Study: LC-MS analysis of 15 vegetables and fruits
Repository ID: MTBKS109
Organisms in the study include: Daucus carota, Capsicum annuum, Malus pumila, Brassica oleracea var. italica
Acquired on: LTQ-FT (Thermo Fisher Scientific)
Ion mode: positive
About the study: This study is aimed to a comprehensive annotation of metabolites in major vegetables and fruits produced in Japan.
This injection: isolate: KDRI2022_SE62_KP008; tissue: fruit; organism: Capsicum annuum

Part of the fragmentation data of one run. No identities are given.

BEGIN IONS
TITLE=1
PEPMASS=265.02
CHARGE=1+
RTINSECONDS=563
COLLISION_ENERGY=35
224.07 14
224.88 100
242.09 3
242.85 16
END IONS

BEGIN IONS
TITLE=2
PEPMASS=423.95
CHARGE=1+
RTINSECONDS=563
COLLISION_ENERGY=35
309.00 6
309.94 21
311.01 12
326.73 2
328.00 3
345.82 2
349.47 1
350.81 2
367.14 1
377.25 2
381.17 1
382.92 100
396.93 2
399.07 2
400.42 22
401.14 3
403.84 2
406.08 2
406.72 1
END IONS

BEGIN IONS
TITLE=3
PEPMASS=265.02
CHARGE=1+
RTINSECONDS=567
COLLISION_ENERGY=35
225.81 100
243.72 17
END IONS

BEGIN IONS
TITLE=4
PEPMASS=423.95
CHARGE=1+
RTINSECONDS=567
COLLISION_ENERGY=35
308.95 22
310.11 37
310.98 18
327.04 2
327.91 12
328.91 5
349.78 1
351.00 2
355.12 2
366.80 1
377.81 7
378.41 1
379.45 1
380.13 3
382.86 100
394.28 1
395.75 2
397.03 2
400.44 20
401.63 2
406.07 1
410.53 1
414.72 3
423.66 3
END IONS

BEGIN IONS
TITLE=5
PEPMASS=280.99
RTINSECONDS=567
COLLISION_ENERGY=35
164.85 1
166.76 1
182.80 1
194.86 2
205.97 1
208.88 1
212.94 1
223.11 2
235.10 4
235.98 1
236.96 9
239.67 5
249.00 5
250.88 1
252.78 5
253.81 3
257.93 4
259.38 2
260.41 2
262.92 7
265.00 100
266.22 1
266.98 1
269.62 2
271.02 2
276.11 1
END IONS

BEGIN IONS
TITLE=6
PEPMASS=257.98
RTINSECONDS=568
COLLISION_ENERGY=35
128.93 1
130.95 2
144.89 1
183.82 1
196.00 2
198.97 100
200.24 1
202.29 2
211.12 2
211.80 7
212.90 1
214.01 5
216.81 48
230.16 2
231.92 2
233.47 1
234.83 6
237.75 2
239.86 16
243.92 2
248.50 4
255.56 1
257.81 4
END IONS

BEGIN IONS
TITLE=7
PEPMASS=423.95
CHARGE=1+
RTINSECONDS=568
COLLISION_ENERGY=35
182.89 1
269.29 2
309.03 19
310.03 22
310.91 100
312.01 13
326.98 4
327.89 3
328.85 22
329.92 2
347.61 3
351.01 6
352.51 10
353.17 5
370.92 1
372.30 2
379.00 30
380.40 3
381.02 28
382.09 9
383.31 29
384.03 83
386.96 2
395.01 2
396.62 4
399.02 5
400.54 9
401.51 27
403.76 5
406.67 8
407.42 2
410.42 1
413.86 2
414.77 2
416.04 4
420.55 2
END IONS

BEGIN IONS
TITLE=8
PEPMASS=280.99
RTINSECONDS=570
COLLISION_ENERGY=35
160.73 2
165.13 2
180.99 1
182.85 3
183.81 1
193.14 2
195.05 3
207.04 2
215.47 2
222.89 1
228.06 1
233.02 3
234.97 7
237.01 11
238.24 1
239.89 16
242.26 2
244.86 2
248.97 4
250.08 1
253.06 7
254.37 1
257.82 5
263.04 7
263.98 2
265.04 100
267.08 2
271.65 1
274.04 1
280.81 1
END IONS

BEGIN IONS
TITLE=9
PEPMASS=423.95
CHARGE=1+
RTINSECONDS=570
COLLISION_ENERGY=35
307.91 1
309.17 24
309.95 27
310.92 13
326.96 5
327.77 8
328.71 5
335.00 3
346.00 1
350.91 1
365.00 1
369.14 2
373.22 1
377.04 4
377.98 8
379.17 2
379.86 2
380.80 3
382.84 100
396.30 4
397.09 2
399.08 1
400.33 23
405.28 3
411.00 2
END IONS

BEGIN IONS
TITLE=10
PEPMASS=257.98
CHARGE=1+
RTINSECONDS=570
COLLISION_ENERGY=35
146.71 2
172.90 1
198.94 100
211.97 13
213.96 3
216.84 33
229.82 4
232.11 1
234.73 5
237.63 2
239.34 2
239.98 11
244.04 2
246.28 3
257.91 3
END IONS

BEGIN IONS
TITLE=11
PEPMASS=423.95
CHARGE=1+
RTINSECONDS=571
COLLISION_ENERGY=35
170.82 2
182.94 3
185.05 3
250.87 1
253.29 2
299.14 4
308.92 25
309.89 21
310.88 100
312.04 21
326.85 2
327.70 7
328.81 31
329.91 2
349.20 2
350.98 4
355.39 2
368.79 8
370.09 2
370.94 1
377.20 2
378.96 25
380.93 26
381.85 3
383.25 14
383.99 100
385.07 2
386.75 2
394.10 3
396.65 17
398.98 4
401.36 23
406.66 5
407.28 3
414.80 2
415.82 1
END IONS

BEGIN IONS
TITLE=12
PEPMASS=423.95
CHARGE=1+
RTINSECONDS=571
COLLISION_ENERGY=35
182.87 2
198.95 11
299.35 1
310.01 10
311.09 12
311.93 27
312.90 100
328.09 2
329.10 3
330.09 9
330.82 9
351.19 1
351.91 1
352.97 1
354.00 1
369.22 2
379.04 1
379.86 4
380.86 6
382.03 5
382.86 2
384.39 9
385.00 64
397.78 3
398.54 1
399.97 3
400.88 2
401.75 1
402.46 20
407.49 4
408.41 1
END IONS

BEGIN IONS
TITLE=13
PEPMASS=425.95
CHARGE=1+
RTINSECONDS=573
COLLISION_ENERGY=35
198.96 10
309.15 2
310.05 9
310.94 15
311.95 21
312.91 100
328.89 5
330.28 15
331.04 1
347.79 1
352.02 2
353.04 2
357.12 1
369.11 1
379.29 3
380.05 5
381.27 2
382.01 5
383.02 4
384.90 79
397.79 2
398.78 1
399.69 2
401.74 1
402.55 15
407.20 2
412.27 2
END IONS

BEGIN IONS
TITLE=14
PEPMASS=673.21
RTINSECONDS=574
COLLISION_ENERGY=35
427.49 1
442.96 3
444.00 4
444.86 3
526.93 2
527.89 3
540.89 1
541.86 3
543.00 3
556.82 27
557.84 24
558.83 100
559.81 23
599.13 1
608.89 3
626.76 5
654.75 1
END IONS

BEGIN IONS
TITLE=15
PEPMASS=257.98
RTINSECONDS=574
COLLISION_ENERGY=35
158.90 1
193.12 1
198.86 100
200.87 1
211.94 12
214.16 2
214.97 2
216.86 27
225.82 1
227.23 1
229.77 3
234.94 5
237.86 2
238.93 2
240.00 16
244.07 1
254.76 4
258.00 3
END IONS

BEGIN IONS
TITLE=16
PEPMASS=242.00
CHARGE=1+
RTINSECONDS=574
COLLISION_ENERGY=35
184.96 23
197.92 10
202.93 14
215.82 4
225.85 100
END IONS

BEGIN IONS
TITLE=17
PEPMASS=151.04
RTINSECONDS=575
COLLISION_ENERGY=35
109.79 100
127.95 4
130.40 1
END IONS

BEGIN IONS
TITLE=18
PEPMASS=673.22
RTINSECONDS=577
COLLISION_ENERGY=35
390.41 1
428.99 2
443.14 2
444.08 1
445.03 3
526.89 3
527.98 2
541.03 2
541.94 4
542.91 2
556.82 23
557.91 19
558.86 100
559.93 20
626.60 3
END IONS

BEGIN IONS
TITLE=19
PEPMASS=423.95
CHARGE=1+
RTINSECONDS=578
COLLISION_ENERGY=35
198.90 7
309.87 6
311.01 13
311.93 24
312.98 100
328.09 2
328.87 3
330.01 11
330.84 9
350.32 1
352.06 2
353.22 3
368.18 2
379.95 4
381.15 3
382.09 2
383.06 2
384.84 74
398.07 2
401.83 7
402.61 10
407.24 2
407.98 2
END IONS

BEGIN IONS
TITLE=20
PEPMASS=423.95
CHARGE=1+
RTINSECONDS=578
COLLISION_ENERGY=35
183.00 2
240.15 1
295.22 2
308.95 22
309.97 14
310.94 100
312.01 12
326.58 6
328.13 6
328.79 13
329.91 1
346.70 3
347.69 2
351.02 5
352.01 4
353.00 1
355.01 2
355.82 1
368.60 4
369.21 2
370.75 1
372.75 1
378.95 12
380.95 14
383.95 95
396.02 3
396.75 5
397.91 2
398.74 2
400.65 10
401.68 14
406.54 3
412.98 1
END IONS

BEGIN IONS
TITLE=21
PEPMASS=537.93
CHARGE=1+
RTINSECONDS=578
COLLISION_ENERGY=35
423.26 2
424.01 4
424.94 2
441.22 1
441.84 2
491.88 100
492.89 22
493.81 1
509.81 45
510.86 12
514.70 2
527.59 1
END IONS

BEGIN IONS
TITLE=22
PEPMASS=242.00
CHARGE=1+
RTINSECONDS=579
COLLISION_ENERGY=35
154.06 1
154.88 2
172.29 1
182.89 14
183.84 60
196.12 4
196.97 41
198.93 15
201.00 7
201.92 27
202.93 2
214.81 12
219.26 5
219.93 2
224.93 100
234.13 1
235.23 2
237.44 1
END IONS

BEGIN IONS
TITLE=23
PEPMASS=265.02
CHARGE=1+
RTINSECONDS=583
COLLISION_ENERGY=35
223.84 100
241.68 19
END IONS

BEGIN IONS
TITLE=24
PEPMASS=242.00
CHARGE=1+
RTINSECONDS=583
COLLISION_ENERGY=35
182.87 25
195.92 9
200.25 2
200.93 33
213.98 2
218.85 2
223.95 100
241.83 11
END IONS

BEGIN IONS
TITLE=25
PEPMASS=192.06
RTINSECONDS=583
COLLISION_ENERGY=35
107.80 22
108.90 21
118.60 38
131.07 19
135.93 54
137.94 30
138.93 21
146.05 61
147.50 76
149.25 15
150.93 43
156.08 63
162.15 11
163.80 100
164.46 42
169.82 70
170.95 13
173.97 36
174.58 26
182.61 86
END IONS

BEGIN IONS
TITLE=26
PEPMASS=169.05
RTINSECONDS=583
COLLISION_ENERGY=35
124.93 1
127.89 100
140.99 1
145.81 7
150.99 1
END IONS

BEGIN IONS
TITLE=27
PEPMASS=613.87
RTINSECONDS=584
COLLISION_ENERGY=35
214.84 1
454.10 1
484.18 1
498.19 4
499.10 4
499.88 1
515.92 2
539.88 3
541.04 2
565.75 1
566.90 10
567.85 100
583.91 9
585.32 40
586.60 1
END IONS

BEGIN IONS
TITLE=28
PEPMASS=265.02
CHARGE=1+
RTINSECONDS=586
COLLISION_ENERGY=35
223.89 100
241.71 19
END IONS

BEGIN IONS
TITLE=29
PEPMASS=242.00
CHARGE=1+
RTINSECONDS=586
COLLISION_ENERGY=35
182.97 24
196.01 9
199.98 3
200.85 38
213.92 4
218.69 4
223.95 100
241.84 9
END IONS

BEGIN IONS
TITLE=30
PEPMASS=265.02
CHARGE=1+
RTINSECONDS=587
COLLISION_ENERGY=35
224.06 12
224.96 100
242.22 8
242.92 13
END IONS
